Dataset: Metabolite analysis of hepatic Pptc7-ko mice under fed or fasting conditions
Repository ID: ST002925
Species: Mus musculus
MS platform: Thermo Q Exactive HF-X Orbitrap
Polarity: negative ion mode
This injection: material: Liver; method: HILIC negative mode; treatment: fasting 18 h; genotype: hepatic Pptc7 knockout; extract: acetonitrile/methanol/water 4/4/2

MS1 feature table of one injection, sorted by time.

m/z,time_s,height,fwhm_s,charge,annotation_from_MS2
116.9275,3,6.6e6,26,-,
155.0008,4,5.6e7,29,-,
310.9019,15,3.1e7,25,-,
401.1716,21,1.8e7,2,1,
521.2655,21,1.6e7,3,1,
384.1815,21,7.5e6,3,1,
141.0160,23,6.1e7,30,-,
89.0234,23,9.3e6,29,-,
143.9905,23,8.5e6,29,-,
473.2823,25,5.0e7,3,1,
119.0339,25,1.2e7,26,-,
293.1790,26,4.2e8,2,1,
337.2052,26,1.7e8,2,1,
321.2101,26,2.1e7,2,1,
365.2362,26,6.4e6,2,-,
465.3039,26,1.1e9,2,1,
265.1477,26,7.5e8,2,1,
309.1739,26,3.2e8,2,1,
381.2314,26,9.9e7,2,1,
463.2886,26,6.0e7,2,1,
477.3038,26,2.5e7,2,1,
479.3197,26,1.9e7,2,1,
547.3073,26,1.0e7,2,1,
493.3355,26,6.3e6,2,1,
353.2000,27,1.9e8,2,1,
425.2577,27,6.8e7,2,1,
339.1995,27,1.7e9,3,1,
397.2262,27,1.0e8,2,1,
469.2837,27,3.4e7,2,1,
421.2026,27,1.5e7,3,1,
409.2262,27,1.3e7,2,-,
338.7947,27,1.1e7,3,-,
484.3099,27,8.4e6,2,-,
450.2892,27,8.2e6,2,-,
325.1840,28,6.9e8,2,1,
574.4509,28,8.0e7,2,1,
588.4664,28,4.5e7,2,1,
441.2523,28,3.9e7,2,1,
432.2784,28,2.6e7,2,1,
560.4350,28,2.3e7,2,1,
481.2990,28,2.0e7,2,1,
513.3096,28,1.8e7,2,-,
521.2652,28,1.4e7,3,1,
456.2786,28,1.0e7,2,-,
239.0593,28,8.1e6,5,-,
250.1446,28,7.2e6,3,-,
183.0104,28,7.0e6,2,-,
311.1684,28,3.5e8,2,1,
297.1526,28,7.1e7,2,1,
602.4459,28,6.1e7,2,1,
252.0730,28,6.1e7,2,1,
485.2788,28,2.5e7,2,1,
588.4304,28,2.3e7,2,1,
616.4615,28,2.2e7,2,1,
506.2907,28,2.0e7,3,1,
459.3266,28,1.7e7,3,1,
529.3049,28,1.5e7,2,-,
557.3361,28,1.3e7,2,-,
428.2474,28,9.0e6,2,1,
116.9274,28,8.6e6,3,-,
337.1841,28,8.2e6,2,-,
165.0400,28,7.9e6,3,-,
448.2735,28,7.7e6,4,1,
493.1533,28,6.4e6,2,1,
604.4618,29,9.7e7,2,1,
618.4773,29,9.5e7,2,1,
405.2220,29,8.7e7,3,1,
301.1593,29,8.6e7,2,1,
437.2401,29,8.6e7,3,1,
390.2395,29,8.2e7,3,1,
146.9650,29,7.4e7,30,-,
590.4461,29,3.7e7,2,1,
233.1543,29,2.0e7,2,-,
403.2640,29,1.5e7,3,1,
497.2943,29,1.3e7,3,1,
632.4927,29,1.2e7,2,1,
358.1688,29,1.1e7,2,-,
499.3101,29,1.1e7,2,1,
655.4213,29,9.5e6,3,1,
449.1807,29,7.8e6,2,-,
601.3629,29,7.1e6,2,-,
567.2996,29,6.9e6,2,1,
374.2446,29,2.7e9,3,1,
434.2655,29,3.2e8,3,1,
417.2505,29,3.7e7,3,1,
244.1010,29,3.4e7,2,-,
236.0958,29,2.1e7,2,-,
410.2212,29,1.7e7,3,1,
373.7762,29,1.6e7,3,3,
749.4974,29,1.6e7,2,-,
303.1998,29,1.6e7,2,-,
296.0993,29,1.3e7,2,-,
419.2110,29,1.2e7,2,-,
211.1333,29,1.0e7,2,-,
374.7068,29,8.9e6,3,-,
388.1552,29,8.5e6,2,-,
376.2160,29,8.4e6,3,-,
395.2432,29,7.0e6,2,-,
417.3219,30,7.8e7,2,1,
377.0696,30,5.3e7,3,1,
275.1683,30,3.8e7,2,1,
172.9571,30,3.8e7,4,-,
165.9782,30,1.3e7,3,-,
355.1946,30,9.6e6,3,1,
197.0965,30,9.3e6,2,-,
314.9274,30,9.2e6,4,-,
415.3061,30,7.5e6,2,-,
254.9607,30,7.3e6,3,-,
232.9786,30,6.3e6,3,-,
301.2170,30,4.3e8,3,1,
187.0063,30,1.0e8,4,1,
389.2906,30,8.7e7,2,1,
289.9619,30,5.5e7,3,1,
676.4696,30,4.4e7,3,-,
82.9531,30,1.0e7,33,-,
276.0697,30,9.9e6,2,-,
606.3834,30,8.8e6,2,-,
413.1974,30,8.5e6,2,-,
339.2536,30,6.8e6,3,-,
383.2200,30,6.3e6,3,-,
303.2327,31,7.9e8,3,1,
434.2371,31,1.9e8,2,1,
473.2177,31,8.3e7,2,1,
678.4850,31,7.6e7,2,-,
717.4368,31,1.9e7,2,-,
280.1223,31,1.2e7,3,-,
436.2528,31,1.1e7,3,1,
129.0547,31,1.0e7,3,-,
416.2836,31,8.9e6,2,-,
116.9275,31,8.8e6,4,-,
239.1286,31,8.4e6,3,-,
715.4207,31,8.1e6,2,-,
351.0541,31,7.9e6,3,-,
399.2207,31,7.8e6,3,-,
456.2027,31,6.4e6,3,-,
299.2015,31,4.8e8,2,1,
388.2526,31,2.5e8,2,1,
432.2211,31,2.3e8,2,1,
329.2484,31,1.6e8,2,1,
410.2368,31,8.9e7,3,1,
408.2211,31,7.7e7,2,1,
309.2797,31,5.4e7,2,-,
390.2687,31,4.4e7,2,1,
305.2484,31,3.7e7,2,1,
331.2640,31,3.2e7,2,-,
674.4539,31,2.7e7,2,-,
267.1137,31,2.1e7,2,1,
307.2639,31,1.7e7,2,-,
695.4531,31,1.4e7,2,1,
208.1007,31,1.2e7,2,-,
656.5009,31,1.2e7,2,1,
228.0001,31,9.4e6,3,-,
311.2952,31,8.5e6,2,-,
315.2326,31,8.3e6,2,-,
412.2535,31,7.9e6,2,1,
414.2683,31,7.2e6,2,-,
654.4851,31,6.3e6,2,-,
295.2641,31,6.3e6,3,-,
327.2326,32,1.9e9,2,1,
279.2327,32,8.6e8,2,1,
281.2483,32,7.6e8,2,1,
255.2326,32,4.1e8,2,1,
386.2369,32,3.7e8,2,1,
362.2368,32,1.9e8,2,1,
283.2638,32,1.6e8,2,1,
277.2170,32,1.3e8,2,1,
360.2211,32,1.1e8,2,1,
253.2170,32,1.1e8,2,1,
384.2212,32,1.0e8,2,1,
356.1897,32,8.9e7,2,1,
358.2054,32,7.4e7,2,1,
248.1323,32,4.8e7,3,-,
382.2055,32,4.0e7,2,1,
275.1434,32,3.7e7,3,1,
702.4851,32,3.2e7,2,-,
400.2158,32,2.5e7,2,1,
402.2316,32,1.1e7,3,-,
269.2485,32,8.6e6,2,-,
267.2328,32,8.2e6,2,-,
409.2367,32,7.4e6,2,-,
693.4372,32,6.8e6,2,-,
332.1897,32,1.5e8,2,1,
330.1740,32,1.1e8,2,1,
354.1740,32,8.9e7,2,1,
273.9847,32,4.8e7,3,1,
334.2053,32,4.2e7,2,1,
275.2012,32,2.5e7,2,-,
227.2011,32,2.4e7,2,-,
251.2013,32,2.1e7,2,-,
225.1855,32,2.0e7,2,1,
223.1698,32,1.8e7,2,-,
344.1531,32,1.4e7,2,-,
352.1584,32,1.4e7,2,-,
344.1893,32,1.4e7,2,-,
249.1856,32,1.3e7,2,-,
374.2004,32,1.0e7,2,-,
513.2889,32,1.0e7,4,1,
398.2001,32,1.0e7,2,-,
325.2167,32,9.6e6,2,-,
406.2057,32,7.3e6,3,-,
315.1962,32,7.1e6,2,-,
380.1898,32,6.8e6,2,-,
172.9905,33,3.6e7,4,1,C6H6O4S [M-H]-
764.5505,33,2.6e7,2,-,
328.1584,33,1.3e7,3,1,
372.1847,33,1.1e7,3,-,
297.2431,33,1.1e7,2,-,
197.9625,33,9.1e6,3,-,
306.1740,33,8.7e6,2,-,
199.1697,33,7.1e6,3,-,
112.9845,33,5.2e9,3,1,
226.9779,33,1.8e8,2,1,
248.9601,33,1.7e8,2,1,
736.5191,33,9.0e7,2,1,
68.9946,33,8.3e7,3,-,
150.0009,33,7.1e7,2,-,
321.0434,33,2.4e7,3,1,
304.1585,33,2.2e7,3,1,
154.9728,33,2.1e7,2,-,
384.9349,33,2.0e7,2,-,
627.4988,33,1.8e7,2,-,
202.0537,33,1.8e7,3,-,
762.5345,33,1.1e7,2,-,
264.9340,33,9.7e6,2,-,
157.1225,33,7.6e6,2,-,
514.2837,34,1.6e9,2,1,
885.5494,34,1.7e8,2,1,
857.5179,34,2.9e7,2,1,
507.2720,34,2.3e7,2,-,
834.5282,34,2.1e7,2,1,
129.0547,34,2.0e7,2,-,
883.5336,34,1.7e7,2,1,
866.5055,34,1.2e7,2,-,
746.5069,34,1.0e7,2,-,
492.2783,34,1.0e7,3,1,
810.5297,34,1.0e7,2,-,
346.1689,34,9.5e6,2,-,
833.5183,34,9.4e6,2,-,
362.1637,34,7.8e6,3,-,
242.1757,35,4.6e7,2,1,C13H24NO3-
385.2232,35,8.8e6,2,-,
293.1760,35,7.3e6,2,-,
228.1600,35,7.2e6,2,-,
297.1340,36,8.7e7,2,-,C15H21O6-
357.1552,36,2.5e7,2,-,C17H25O8-
200.1285,36,1.0e7,2,1,
411.1269,36,6.1e6,3,1,
329.1901,36,2.8e7,5,1,
374.2445,36,1.9e7,4,-,
141.0159,37,9.7e7,5,1,
197.9625,38,9.6e6,8,-,
762.5079,39,4.5e7,7,1,PE 38:6; C43H74NO8P [M-H]-
146.9650,39,3.7e7,10,-,
885.5497,39,2.4e7,7,1,
766.5389,39,1.6e7,7,1,
738.5078,39,1.4e7,7,1,PE 36:4; C41H74NO8P [M-H]-
788.5234,39,1.2e7,7,1,
834.5290,39,1.1e7,5,1,
619.2887,39,9.7e6,9,-,LPI 20:4; C29H49O12P [M-H]-
790.5383,39,9.0e6,8,1,
740.5229,39,8.7e6,7,1,
810.5294,39,7.8e6,4,1,
714.5078,39,7.6e6,6,1,
194.9879,40,1.2e7,8,1,
112.9845,42,1.5e9,5,1,
68.9946,42,2.1e7,5,-,
226.9779,42,1.3e7,4,1,
100.9326,43,6.2e6,7,-,
321.0435,43,1.2e7,4,1,
627.4991,43,6.5e6,3,1,
736.5209,45,8.2e6,3,1,
172.9571,48,3.1e7,56,-,
154.9465,48,7.5e6,55,-,
171.1018,48,6.2e6,7,1,
181.9909,50,1.3e7,4,1,
232.8588,52,2.4e7,4,1,
229.0574,54,3.1e7,3,1,C7H9N4O5-
360.1297,57,1.3e7,3,1,
163.0603,57,1.2e7,3,1,C6H11O5-
297.1340,58,1.5e8,4,1,C15H21O6-
357.1552,58,4.5e7,3,1,C17H25O8-
333.1107,58,6.8e6,4,1,
124.9904,58,6.9e6,7,1,
242.1758,61,2.9e7,15,1,C13H24NO3-
129.0547,66,1.7e7,9,1,
747.5184,67,1.1e7,5,1,PG 34:1; C40H77O10P [M-H]-
248.0786,70,6.6e6,8,1,
111.0190,70,4.7e7,8,1,
134.0462,70,2.0e7,9,1,
82.9531,72,2.9e7,5,-,
84.9501,72,1.0e7,5,-,
126.9040,75,8.5e6,4,-,
110.9570,79,4.2e7,5,1,
110.9747,81,1.5e7,5,-,
512.2685,84,2.8e7,24,1,
212.0017,85,5.6e7,5,1,C8H6NO4S-
194.0122,85,1.1e7,16,1,C5H8NO5S-
498.2894,88,7.3e7,14,1,
210.0072,91,3.0e7,14,1,C5H8NO6S-
146.9650,95,8.6e7,34,1,
244.8968,95,9.9e6,6,-,
143.9905,95,9.3e6,38,1,
119.9750,102,6.7e6,93,-,
106.9798,108,8.9e6,8,-,
156.9626,109,1.2e8,6,1,
200.0016,115,2.0e7,8,1,C7H6NO4S-
131.0704,115,1.2e7,15,-,C6H11O3-
101.0234,115,1.2e7,15,1,C4H5O3-
121.0284,115,9.9e6,10,1,
514.2841,117,2.1e8,16,1,
210.0436,118,8.3e6,11,1,C6H12NO5S-
885.5497,127,1.1e7,22,1,
117.0547,129,8.5e7,18,1,
116.9275,131,1.8e7,27,-,
361.2018,133,6.2e6,10,1,
73.0284,134,7.1e6,5,-,
99.0077,134,7.3e6,10,1,
232.9242,135,1.5e8,17,-,
310.9018,135,7.3e7,13,-,
292.8913,135,6.7e7,13,-,
255.2326,135,3.1e7,35,1,
172.0971,135,2.5e7,16,1,
292.9456,135,2.4e7,16,-,
233.9237,135,2.1e7,17,1,
404.0332,135,2.0e7,10,1,
283.2640,135,1.9e7,34,1,
370.8684,135,1.8e7,12,1,
234.9212,135,1.5e7,18,-,
311.9013,135,1.5e7,12,-,
293.8908,135,1.3e7,12,1,
766.5391,135,1.1e7,35,1,
312.8983,135,9.8e6,12,-,
294.8878,135,8.2e6,12,-,
714.5079,135,7.8e6,15,1,
740.5232,135,6.1e6,20,1,
154.9465,135,1.2e7,27,-,
434.8609,137,9.0e6,46,-,
172.9571,140,5.5e7,27,-,
134.0462,142,1.1e8,22,1,
140.0092,142,6.3e6,13,-,
326.1103,143,4.5e7,20,1,
266.0893,143,1.5e7,20,1,
314.9276,143,1.1e7,19,-,
232.9785,143,8.7e6,23,-,
374.8941,143,6.3e6,36,-,
329.0848,150,1.5e7,17,1,
302.0659,150,1.1e7,11,1,C10H13ClN5O4-
117.0547,159,4.8e7,26,1,
122.9747,159,1.3e7,70,-,C2H3O4S-
163.0174,165,9.0e6,20,-,C4H7N2O3S-
103.0026,169,1.1e7,24,-,
75.0077,169,1.3e7,25,-,
512.2685,176,2.3e7,33,1,
347.0728,182,9.9e6,13,-,
254.9813,184,2.1e7,20,1,C6H7O9S-
293.0515,190,7.2e6,21,1,
135.0303,192,2.5e8,22,1,C5H3N4O-
92.0244,192,9.4e6,21,-,
379.1005,193,2.0e7,13,1,
401.0823,193,6.2e6,13,1,
243.0619,198,1.7e8,20,1,
306.0577,198,6.3e7,25,1,
381.0061,199,1.1e7,12,1,
110.0237,199,1.0e7,20,-,
325.0650,199,1.3e7,16,1,
303.0832,199,1.3e7,17,1,
487.1315,199,9.0e6,8,1,
87.0077,204,1.1e7,33,-,
115.0390,215,7.0e6,28,1,
325.0413,230,1.6e7,23,1,
151.0252,230,3.1e8,26,1,
214.0212,244,6.8e6,28,-,
172.0971,252,8.3e6,62,1,
514.2843,260,8.2e7,81,1,
94.9797,260,6.4e6,49,-,
104.0423,268,1.3e7,62,-,
188.0169,268,1.1e7,59,1,
185.0424,268,1.1e7,62,-,
229.0689,272,1.3e7,44,-,
103.0390,277,2.8e8,63,-,
78.9178,286,7.9e7,22,-,
80.9158,287,9.2e7,21,-,
270.9457,287,1.6e7,19,1,
295.0668,288,8.9e6,46,-,
173.0083,289,1.0e7,61,-,
142.9976,293,2.1e7,61,1,C5H3O5-
167.0203,315,1.0e7,41,-,
166.0171,316,2.3e8,41,-,
223.0818,316,2.3e7,21,1,C8H15O7-
168.0128,316,1.0e7,42,1,
788.5238,362,2.4e7,24,1,
790.5385,372,1.8e7,27,1,PE 40:6; C45H78NO8P [M-H]-
765.5262,377,1.0e7,25,-,
766.5391,382,3.9e7,22,1,
764.5210,382,2.7e7,26,-,
762.5083,386,9.5e7,15,1,PE 38:6; C43H74NO8P [M-H]-
738.5082,392,3.5e7,14,-,PE 36:4; C41H74NO8P [M-H]-
739.5114,394,1.6e7,14,-,
736.4923,394,6.5e6,14,-,PE 36:5; C41H72NO8P [M-H]-
740.5236,401,3.5e7,10,1,PE 36:3; C41H76NO8P [M-H]-
